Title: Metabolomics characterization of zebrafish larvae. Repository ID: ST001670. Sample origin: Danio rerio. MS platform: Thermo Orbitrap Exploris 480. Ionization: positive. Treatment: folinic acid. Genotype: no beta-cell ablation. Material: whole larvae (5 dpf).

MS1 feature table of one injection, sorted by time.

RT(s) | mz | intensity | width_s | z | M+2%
377 | 397.129 | 2.4e5 | 4 | 1 | 17
377 | 226.097 | 2.3e5 | 4 | - | -
377 | 439.292 | 1.7e5 | 4 | - | -
377 | 224.057 | 1.3e5 | 16 | - | -
377 | 226.119 | 1.3e5 | 3 | - | -
377 | 286.311 | 1.2e5 | 4 | - | -
377 | 325.321 | 9.1e4 | 3 | - | -
377 | 452.350 | 8.4e4 | 5 | - | -
377 | 275.160 | 8.4e4 | 5 | - | -
377 | 285.102 | 8.2e4 | 3 | - | -
377 | 425.229 | 7.9e4 | 6 | - | -
377 | 198.087 | 7.7e4 | 11 | - | -
377 | 297.190 | 7.2e4 | 4 | - | -
377 | 426.406 | 7.1e4 | 3 | - | -
377 | 352.124 | 7.0e4 | 5 | - | -
378 | 387.260 | 7.2e5 | 4 | 1 | -
378 | 288.192 | 3.1e5 | 5 | 1 | -
378 | 318.202 | 2.3e5 | 5 | - | -
378 | 459.282 | 2.1e5 | 5 | - | -
378 | 272.186 | 1.9e5 | 3 | - | -
378 | 221.096 | 1.7e5 | 5 | - | -
378 | 409.242 | 1.0e5 | 4 | - | -
378 | 155.054 | 9.6e4 | 5 | - | -
378 | 188.092 | 9.2e4 | 16 | - | -
378 | 413.276 | 8.9e4 | 5 | - | -
378 | 228.179 | 7.7e4 | 3 | - | -
378 | 335.241 | 7.5e4 | 3 | - | -
378 | 294.145 | 4.2e5 | 4 | 1 | -
378 | 229.182 | 3.8e5 | 4 | - | -
378 | 306.049 | 1.3e5 | 14 | - | -
378 | 258.169 | 1.2e5 | 13 | - | -
378 | 341.353 | 9.1e4 | 4 | - | -
378 | 288.253 | 8.6e4 | 13 | - | -
378 | 304.187 | 7.6e4 | 10 | - | -
378 | 306.191 | 7.0e4 | 4 | - | -
379 | 213.116 | 5.1e5 | 3 | 1 | -
379 | 328.223 | 4.5e5 | 5 | 1 | -
379 | 188.128 | 1.9e5 | 19 | - | -
379 | 292.129 | 1.6e5 | 6 | - | -
379 | 459.206 | 1.6e5 | 3 | - | -
379 | 329.197 | 8.9e4 | 3 | - | -
379 | 195.122 | 8.5e4 | 47 | - | -
379 | 487.288 | 7.8e4 | 4 | - | -
380 | 274.101 | 3.6e5 | 3 | - | -
380 | 355.369 | 2.8e5 | 4 | 1 | -
380 | 408.122 | 2.5e5 | 14 | - | -
380 | 296.158 | 2.3e5 | 3 | - | -
380 | 205.071 | 2.0e5 | 13 | - | -
380 | 251.106 | 1.3e5 | 4 | - | -
380 | 199.144 | 1.2e5 | 4 | - | -
380 | 252.123 | 1.1e5 | 9 | - | -
380 | 208.064 | 1.1e5 | 5 | - | -
380 | 246.243 | 1.1e5 | 9 | - | -
380 | 202.038 | 1.0e5 | 4 | - | -
380 | 119.061 | 8.2e4 | 3 | - | -
380 | 222.112 | 7.6e4 | 40 | - | -
380 | 314.208 | 2.5e5 | 5 | - | -
380 | 298.097 | 2.1e5 | 24 | - | -
380 | 182.081 | 2.0e5 | 11 | - | -
380 | 346.055 | 1.6e5 | 14 | - | -
380 | 290.171 | 1.2e5 | 14 | - | -
380 | 347.268 | 9.8e4 | 9 | - | -
380 | 231.116 | 7.5e4 | 4 | - | -
381 | 363.166 | 5.8e5 | 4 | 1 | -
381 | 112.051 | 4.1e5 | 14 | - | -
381 | 389.149 | 4.0e5 | 5 | 1 | -
381 | 546.488 | 2.4e5 | 9 | 1 | -
381 | 315.127 | 1.8e5 | 3 | - | -
381 | 305.113 | 1.5e5 | 5 | - | -
381 | 245.177 | 1.4e5 | 10 | - | -
381 | 285.156 | 1.4e5 | 9 | - | -
381 | 410.129 | 1.3e5 | 11 | - | -
381 | 230.059 | 9.7e4 | 5 | - | -
381 | 361.152 | 8.0e4 | 4 | - | -
381 | 426.277 | 7.8e4 | 4 | - | -
381 | 271.090 | 7.4e4 | 4 | - | -
381 | 412.209 | 7.3e4 | 7 | - | -
382 | 828.551 | 4.0e5 | 14 | 1 | -
382 | 270.120 | 4.0e5 | 7 | - | -
382 | 174.185 | 3.7e5 | 3 | - | -
382 | 403.198 | 2.8e5 | 5 | 1 | -
382 | 186.039 | 2.2e5 | 13 | - | -
382 | 280.129 | 2.0e5 | 4 | - | -
382 | 429.100 | 1.0e5 | 7 | - | -
382 | 411.131 | 1.0e5 | 7 | - | -
382 | 159.092 | 9.9e4 | 5 | - | -
382 | 219.134 | 9.8e4 | 6 | - | -
382 | 385.245 | 9.3e4 | 7 | - | -
382 | 304.212 | 8.9e4 | 5 | - | -
382 | 305.202 | 8.4e4 | 5 | - | -
382 | 386.127 | 7.1e4 | 7 | - | -
382 | 245.092 | 3.8e5 | 5 | 1 | -
382 | 429.271 | 1.9e5 | 10 | 1 | -
382 | 283.129 | 1.7e5 | 4 | - | -
382 | 272.122 | 8.0e4 | 10 | - | -
382 | 329.078 | 6.9e4 | 7 | - | -
383 | 258.124 | 6.6e5 | 3 | 1 | -
383 | 156.636 | 1.7e5 | 5 | - | -
383 | 307.096 | 1.3e5 | 5 | - | -
383 | 312.265 | 9.3e4 | 3 | - | -
